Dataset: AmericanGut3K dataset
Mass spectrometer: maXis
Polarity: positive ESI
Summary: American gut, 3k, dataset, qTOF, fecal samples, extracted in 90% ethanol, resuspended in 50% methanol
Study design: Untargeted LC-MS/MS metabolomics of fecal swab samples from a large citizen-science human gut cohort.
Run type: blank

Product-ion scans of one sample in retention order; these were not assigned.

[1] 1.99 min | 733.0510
622.0242 : 100; 644.0107 : 86; 167.0216 : 38; 623.0411 : 34; 449.2798 : 27; 274.9552 : 24; 468.8570 : 22; 645.0072 : 21; 467.1621 : 19; 560.1116 : 18

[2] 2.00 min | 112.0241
93.0215 : 100; 99.0215 : 50; 75.0110 : 11; 98.0098 : 9; 84.0178 : 9; 99.0907 : 9

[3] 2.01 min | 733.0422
622.0317 : 100; 644.0102 : 79; 377.0155 : 62; 645.0099 : 31; 149.0135 : 25; 386.8851 : 25; 338.7109 : 21; 535.5037 : 20; 115.0538 : 19; 376.6530 : 19

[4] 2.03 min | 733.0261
644.0148 : 100; 622.0294 : 72; 377.0196 : 38; 115.0364 : 16; 131.0011 : 16; 641.0276 : 15; 540.0152 : 14; 365.9464 : 14; 423.0435 : 14; 257.1970 : 13

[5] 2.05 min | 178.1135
119.0502 : 100; 149.0081 : 54; 131.0140 : 20; 155.0253 : 17; 157.0012 : 17; 91.0521 : 17; 149.0858 : 14; 102.9714 : 12; 172.9521 : 11

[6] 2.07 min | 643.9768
299.0233 : 100; 327.9308 : 75; 394.2985 : 75; 640.9996 : 69; 485.8310 : 65; 334.0328 : 61; 239.9859 : 57; 399.7220 : 55; 489.9148 : 55; 622.1357 : 55

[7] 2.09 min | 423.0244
131.0033 : 100; 149.0125 : 78; 167.0227 : 61; 397.0223 : 61; 311.9682 : 46; 112.9917 : 45; 377.0237 : 43; 348.9177 : 35; 315.0551 : 34; 309.9579 : 32

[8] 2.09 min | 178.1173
119.0471 : 100; 167.0219 : 57; 91.0570 : 37; 100.9912 : 34; 84.9613 : 23; 131.0036 : 20; 149.0079 : 15

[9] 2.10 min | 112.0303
112.0290 : 100; 93.0211 : 70; 99.0205 : 43; 97.0227 : 15; 84.0160 : 9; 90.9480 : 7; 103.0224 : 7; 92.9602 : 6; 102.0239 : 5; 90.0146 : 5

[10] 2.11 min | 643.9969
299.0349 : 100; 202.9792 : 97; 386.9826 : 97; 235.8397 : 95; 597.9352 : 89; 501.9351 : 81; 511.0173 : 81; 545.0311 : 68; 251.9274 : 65; 585.0132 : 65

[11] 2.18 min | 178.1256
178.1245 : 100; 149.0131 : 43; 130.9979 : 17; 119.0491 : 17; 91.0534 : 11; 158.9653 : 10; 150.0173 : 10; 120.0525 : 9; 114.9724 : 8; 155.0382 : 7

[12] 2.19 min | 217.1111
195.0155 : 100; 112.0367 : 92; 174.1767 : 62; 149.0100 : 54; 122.0152 : 52; 130.9989 : 46
